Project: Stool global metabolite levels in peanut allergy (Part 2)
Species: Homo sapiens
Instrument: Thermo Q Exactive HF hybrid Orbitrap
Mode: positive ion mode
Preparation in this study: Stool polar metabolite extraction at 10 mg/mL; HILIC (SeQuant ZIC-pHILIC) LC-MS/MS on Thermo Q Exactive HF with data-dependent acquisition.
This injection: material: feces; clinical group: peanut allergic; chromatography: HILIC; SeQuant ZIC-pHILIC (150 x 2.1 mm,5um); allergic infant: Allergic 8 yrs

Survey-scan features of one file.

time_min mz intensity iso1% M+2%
9.51 216.1343 2.0e5 - -
9.51 123.0407 1.9e5 - -
9.53 360.2036 6.9e5 - -
9.53 209.1176 5.9e5 - -
9.53 182.0363 5.5e5 - -
9.53 232.1193 5.1e5 - -
9.53 244.1556 4.3e5 - -
9.53 191.1075 3.6e5 - -
9.53 116.1189 3.1e5 - -
9.53 166.0867 3.1e5 - -
9.53 228.1304 3.0e5 - -
9.53 210.0756 3.0e5 - -
9.53 190.1262 2.9e5 - -
9.53 188.0925 2.8e5 - -
9.53 313.1775 2.4e5 - -
9.53 355.1847 2.3e5 - -
9.53 219.1423 1.9e5 - -
9.53 116.1198 1.6e5 - -
9.53 204.0981 1.6e5 - -
9.53 377.1700 1.2e5 - -
9.56 234.1460 7.6e5 10 -
9.56 160.0974 7.5e5 - -
9.56 182.1255 7.3e5 - -
9.56 387.1896 5.4e5 16 -
9.56 170.0928 4.0e5 - -
9.56 426.2154 4.0e5 37 -
9.56 263.1676 3.0e5 - -
9.56 242.1022 2.7e5 - -
9.56 345.1650 1.9e5 - -
9.56 259.0940 1.7e5 - -
9.56 214.1192 1.6e5 - -
9.56 156.0660 1.6e5 - -
9.59 209.1184 7.5e5 - -
9.59 270.1519 7.4e5 - -
9.59 147.0446 5.6e5 - -
9.59 426.2110 5.6e5 27 -
9.59 143.0820 5.5e5 - -
9.59 202.1447 5.3e5 - -
9.59 204.1227 4.6e5 - -
9.59 191.1060 4.4e5 - -
9.59 206.1016 3.5e5 - -
9.59 214.0703 3.5e5 - -
9.59 181.1232 3.4e5 - -
9.59 244.1533 3.4e5 - -
9.59 246.1409 3.3e5 - -
9.59 272.1253 3.2e5 - -
9.59 297.1455 3.0e5 - -
9.59 163.1123 3.0e5 - -
9.59 273.1152 2.3e5 - -
9.59 232.1544 2.0e5 - -
9.59 267.1332 1.6e5 - -
9.59 271.1281 1.6e5 - -
9.59 214.1074 1.6e5 - -
9.59 228.0861 1.5e5 - -
9.59 315.1536 1.5e5 - -
9.59 357.1752 1.5e5 - -
9.59 222.1348 1.3e5 - -
9.61 119.0496 7.1e5 - -
9.61 366.1745 4.9e5 - -
9.61 204.1240 4.2e5 - -
9.61 170.0820 3.6e5 - -
9.61 248.1508 3.5e5 - -
9.61 118.0656 2.2e5 - -
9.61 331.1847 2.2e5 - -
9.61 194.0448 1.8e5 - -
9.61 362.2167 1.4e5 - -
9.61 144.1021 1.2e5 - -
9.65 91.0550 4.4e5 - -
9.65 210.0772 2.5e5 - -
9.65 271.1388 2.4e5 - -
9.65 232.1556 2.2e5 - -
9.65 259.1285 2.0e5 - -
9.65 225.0868 1.9e5 - -
9.65 230.1386 1.9e5 - -
9.65 192.1226 1.9e5 - -
9.65 219.1226 1.4e5 - -
9.68 222.0966 6.1e5 - -
9.68 182.1265 5.8e5 - -
9.68 214.0718 5.8e5 - -
9.68 116.0476 4.9e5 - -
9.68 270.1172 4.2e5 - -
9.68 171.1133 3.9e5 - -
9.68 275.0726 3.5e5 - -
9.68 170.0815 3.5e5 - -
9.68 271.1414 3.4e5 - -
9.68 256.0829 3.1e5 - -
9.68 258.0962 3.1e5 - -
9.68 272.1227 2.9e5 - -
9.68 149.1179 2.9e5 - -
9.68 366.1784 2.4e5 - -
9.68 242.1148 2.4e5 - -
9.68 207.0867 2.3e5 - -
9.68 95.0498 2.1e5 - -
9.68 225.0881 2.1e5 - -
9.68 242.1036 1.9e5 - -
9.68 318.1282 1.9e5 - -
9.68 306.1531 1.8e5 - -
9.68 215.1030 1.7e5 - -
9.68 281.1484 1.7e5 - -
9.68 222.1330 1.5e5 - -
9.68 379.1847 1.4e5 - -
9.68 382.1730 1.4e5 - -
9.68 210.1676 1.4e5 - -
9.68 181.4986 1.3e5 - -
9.68 208.1185 1.3e5 - -
9.68 317.2199 1.2e5 - -
9.68 205.0904 1.2e5 - -
9.68 201.1119 1.1e5 - -
9.68 322.1862 1.1e5 - -
9.68 369.2005 1.1e5 - -
9.70 256.1190 7.8e5 - -
9.70 182.0377 5.4e5 - -
9.70 342.1565 5.2e5 19 -
9.70 247.1302 5.0e5 - -
9.70 206.1025 4.5e5 - -
9.70 270.1196 4.0e5 - -
9.70 258.0985 3.6e5 - -
9.70 288.2017 3.2e5 - -
9.70 139.0184 3.2e5 - -
9.70 155.0457 3.2e5 - -
9.70 313.1740 3.1e5 - -
9.70 305.1360 2.8e5 - -
9.70 304.1519 2.7e5 - -
9.70 280.1380 2.6e5 - -
9.70 242.1126 2.6e5 - -
9.70 286.1866 2.5e5 - -
9.70 112.0874 2.5e5 - -
9.70 331.1885 2.0e5 - -
9.70 133.0614 2.0e5 - -
9.70 196.0969 2.0e5 - -
9.70 318.1316 1.8e5 - -
9.70 259.1302 1.7e5 - -
9.70 258.1443 1.6e5 - -
9.70 306.1564 1.6e5 - -
9.70 198.0869 1.5e5 - -
9.70 274.0934 1.5e5 - -
9.70 207.0976 1.4e5 - -
9.70 227.1037 1.4e5 - -
9.70 259.0914 1.4e5 - -
9.70 195.1131 1.3e5 - -
9.70 253.0912 1.2e5 - -
9.70 289.1404 1.2e5 - -
9.70 203.1400 1.2e5 - -
9.70 276.1430 1.1e5 - -
9.72 222.0981 7.7e5 - -
9.72 256.1169 5.5e5 - -
9.72 342.1533 5.3e5 18 -
9.72 341.1839 2.7e5 - -
9.72 201.0878 2.6e5 - -
9.72 192.1239 2.2e5 - -
9.72 305.1328 1.8e5 - -
9.72 308.1325 1.8e5 - -
9.72 281.1513 1.7e5 - -
9.72 213.1232 1.6e5 - -
9.72 382.1690 1.6e5 - -
9.72 288.1177 1.6e5 - -
9.72 244.1194 1.6e5 - -
9.72 320.1329 1.6e5 - -
9.72 88.0763 1.5e5 - -
9.72 217.1182 1.5e5 - -
9.72 274.0909 1.4e5 - -
9.72 201.0865 1.4e5 - -
9.72 302.1251 1.3e5 - -
9.72 180.1602 1.2e5 - -
9.72 318.1646 1.1e5 - -
9.72 227.1021 1.1e5 - -
9.72 310.1484 1.1e5 - -
9.75 100.0763 6.7e5 - -
9.75 245.1123 5.8e5 13 -
9.75 245.1143 5.7e5 13 -
9.75 173.0924 4.0e5 - -
9.75 304.1488 3.5e5 - -
9.75 247.1278 3.5e5 - -
9.75 213.0979 2.9e5 - -
9.75 169.0360 2.9e5 - -
9.75 236.1143 2.5e5 - -
9.75 330.1834 1.7e5 - -
9.75 275.0752 1.7e5 - -
9.75 253.1174 1.7e5 - -
9.75 280.1404 1.6e5 - -
9.75 241.1196 1.6e5 - -
9.75 315.1647 1.5e5 - -
9.75 201.0370 1.4e5 - -
9.75 267.1352 1.3e5 - -
9.75 371.1463 1.3e5 - -
9.75 186.0766 1.2e5 - -
9.75 216.1231 1.2e5 - -
9.75 344.1327 1.1e5 - -
9.78 257.1228 2.2e5 - -
9.78 295.1637 2.1e5 - -
9.78 214.0918 1.9e5 - -
9.78 424.1797 1.6e5 - -
9.78 253.1195 1.4e5 - -
9.78 264.1079 1.1e5 - -
9.80 160.0612 3.1e5 - -
9.80 252.1244 3.1e5 - -
9.80 297.1463 1.7e5 - -
9.80 244.1168 1.4e5 - -
9.80 315.1683 1.3e5 - -
9.80 346.1477 1.3e5 - -
9.82 371.1904 3.9e5 - -
9.82 244.0804 3.6e5 - -
9.82 240.0856 2.9e5 - -
9.82 196.0823 2.1e5 - -
9.82 257.1256 2.0e5 - -
9.82 232.1281 1.8e5 - -
9.82 146.9806 1.6e5 - -
9.82 205.0506 1.4e5 - -
9.85 276.1091 4.0e5 - -
9.85 199.1194 3.8e5 - -
9.85 252.1220 3.2e5 - -
9.85 130.0868 3.2e5 - -
9.85 159.0449 2.0e5 - -
9.85 163.0715 1.6e5 - -
9.85 213.0864 1.4e5 - -
9.85 317.2168 1.2e5 - -
9.85 230.1399 1.1e5 - -
9.87 160.0617 3.9e5 - -
9.87 288.2042 3.3e5 - -
9.87 244.0828 3.1e5 - -
9.87 219.1163 2.5e5 - -
9.87 355.1966 2.5e5 - -
9.87 343.1879 2.3e5 - -
9.87 88.0765 2.0e5 - -
9.87 292.1518 1.9e5 - -
9.87 286.1573 1.9e5 - -
9.87 288.1203 1.8e5 - -
9.87 419.2007 1.8e5 - -
9.87 205.0492 1.7e5 - -
9.87 238.1072 1.6e5 - -
9.87 202.1069 1.4e5 - -
9.87 359.1816 1.1e5 - -
9.90 260.1116 5.1e5 - -
9.90 260.1955 4.8e5 - -
9.90 263.1073 4.7e5 - -
9.90 276.1065 4.1e5 - -
9.90 254.1035 4.0e5 - -
9.90 240.0878 2.9e5 - -
9.90 213.0989 2.9e5 - -
9.90 139.0184 2.9e5 - -
9.90 143.0457 2.5e5 - -
9.90 343.1849 2.5e5 - -
9.90 160.6151 2.2e5 - -
9.90 158.1183 2.0e5 - -
9.90 210.0801 1.7e5 - -
9.90 203.1037 1.7e5 - -
9.90 292.1490 1.6e5 - -
9.90 290.1249 1.5e5 - -
9.90 187.0716 1.5e5 - -
9.90 202.1188 1.4e5 - -
9.90 346.1516 1.3e5 - -
9.90 232.1305 1.3e5 - -
9.90 159.6902 1.3e5 - -
9.90 321.1538 1.2e5 - -
9.90 316.1395 1.2e5 - -
9.90 140.1073 1.1e5 - -
9.90 344.1356 1.1e5 - -
9.92 260.1140 6.4e5 - -
9.92 260.1981 6.0e5 - -
9.92 263.1047 3.6e5 - -
9.92 149.1175 3.6e5 - -
9.92 199.1198 3.4e5 - -
9.92 102.0555 3.1e5 - -
9.92 257.1144 2.5e5 - -
9.92 147.1150 2.4e5 - -
9.92 257.1119 2.3e5 - -
9.92 288.1061 2.0e5 - -
9.92 244.1280 2.0e5 - -
9.92 300.1619 2.0e5 - -
9.92 171.1495 1.9e5 - -
9.92 202.1082 1.6e5 - -
9.92 173.0423 1.5e5 - -
9.92 251.1382 1.5e5 - -
9.92 329.1713 1.4e5 - -
9.92 187.0607 1.4e5 - -
9.92 219.1339 1.2e5 - -
9.92 246.0987 1.2e5 - -
9.92 107.8680 1.2e5 - -
9.92 185.0815 1.2e5 - -
9.92 217.1191 1.2e5 - -
9.92 271.1297 1.2e5 - -
9.92 184.0972 1.2e5 - -
9.92 258.1083 1.1e5 - -
9.92 167.0514 1.1e5 - -
9.92 332.1436 1.1e5 - -
9.92 225.0737 1.1e5 - -
9.95 144.9827 3.6e5 - -
9.95 254.1008 3.3e5 - -
9.95 178.1080 2.0e5 - -
9.95 176.1706 1.9e5 - -
9.95 204.0974 1.9e5 - -
9.95 101.0602 1.7e5 - -
9.95 277.0886 1.6e5 - -
9.95 134.1179 1.2e5 - -
9.95 112.0761 1.2e5 - -
9.98 161.1307 6.9e5 - -
9.98 169.0974 3.9e5 - -
9.98 264.1428 3.4e5 - -
9.98 164.0668 2.7e5 - -
9.98 239.1378 2.4e5 - -
9.98 159.6546 2.1e5 - -
9.98 155.0456 2.0e5 - -
9.98 301.1466 2.0e5 - -
9.98 252.0831 1.9e5 - -
9.98 146.9808 1.8e5 - -
9.98 225.1224 1.6e5 - -
9.98 87.0446 1.5e5 - -
9.98 145.1056 1.5e5 - -
9.98 238.1085 1.4e5 - -
9.98 243.0967 1.4e5 - -
9.98 234.1154 1.3e5 - -
9.98 261.1075 1.3e5 - -
9.98 202.1196 1.1e5 - -
9.98 283.1666 1.1e5 - -
10.00 246.1346 7.7e5 15 -
10.00 146.1499 7.1e5 - -
10.00 246.1326 6.0e5 20 -
10.00 147.0767 3.6e5 - -
10.00 166.0145 3.4e5 - -
10.00 229.1306 3.4e5 - -
10.00 275.1614 2.9e5 - -
10.00 231.1046 2.8e5 - -
10.00 164.0917 2.7e5 - -
10.00 214.0903 2.5e5 - -
10.00 204.0988 2.4e5 - -
10.00 161.0998 2.1e5 - -
10.00 198.0764 2.1e5 - -
10.00 252.0852 2.1e5 - -
10.00 355.1997 2.0e5 - -
10.00 204.1352 1.9e5 - -
10.00 363.1531 1.7e5 - -
10.00 275.1250 1.6e5 - -
10.00 283.1302 1.5e5 - -
10.00 342.1732 1.5e5 - -
10.00 352.1593 1.3e5 - -
10.00 203.1027 1.2e5 - -
10.00 146.0538 1.1e5 - -
10.03 146.0866 6.3e5 - -
10.03 286.1382 5.4e5 18 -
10.03 359.1941 5.2e5 25 -
10.03 286.1409 5.1e5 19 -
10.03 163.1330 4.7e5 - -
10.03 264.1455 4.4e5 - -
10.03 225.1245 3.0e5 - -
10.03 159.6527 2.9e5 - -
10.03 229.1289 2.7e5 - -
10.03 275.1587 2.7e5 - -
10.03 362.1570 2.6e5 - -
10.03 160.6165 2.5e5 - -
10.03 102.0558 2.3e5 - -
10.03 244.1303 2.2e5 - -
10.03 167.0528 2.2e5 - -
10.03 197.0898 2.0e5 - -
10.03 231.1438 2.0e5 - -
10.03 424.1839 1.8e5 - -
10.03 237.1229 1.8e5 - -
10.03 234.0759 1.7e5 - -
10.03 213.0881 1.7e5 - -
10.03 331.0975 1.6e5 - -
10.03 74.0244 1.4e5 - -
10.03 200.0920 1.2e5 - -
10.03 145.6986 1.2e5 - -
10.03 241.1263 1.2e5 - -
10.03 339.1645 1.2e5 - -
10.03 277.1392 1.1e5 - -
10.06 240.1221 4.9e5 19 -
10.06 359.1906 4.9e5 27 -
10.06 341.1805 3.0e5 - -
10.06 160.1540 2.9e5 - -
10.06 239.1401 2.5e5 - -
10.06 150.0764 2.4e5 - -
10.06 362.1618 1.9e5 - -
10.06 231.1464 1.8e5 - -
10.06 357.2038 1.5e5 - -
10.06 172.0973 1.3e5 - -
10.06 260.1618 1.2e5 - -
10.06 364.1589 1.1e5 - -
10.08 139.0183 4.1e5 - -
10.08 166.0920 3.4e5 - -
10.08 147.0226 2.4e5 - -
10.08 166.0159 1.8e5 - -
10.08 308.1354 1.7e5 - -
10.08 198.0770 1.7e5 - -
10.08 333.1639 1.6e5 - -
10.08 260.1589 1.6e5 - -
10.08 237.1243 1.5e5 - -
10.08 355.1880 1.5e5 - -
10.08 123.0408 1.2e5 - -
10.10 248.1250 6.7e5 13 -
10.10 166.0865 3.8e5 - -
10.10 256.0802 3.7e5 - -
10.10 147.0770 3.5e5 - -
10.10 150.0586 3.4e5 - -
10.10 341.1838 2.7e5 - -
10.10 152.1286 2.3e5 - -
10.10 119.0902 2.3e5 - -
10.10 357.2003 2.3e5 - -
10.10 226.1064 2.2e5 - -
10.10 143.0818 2.1e5 - -
10.10 355.1847 1.8e5 - -
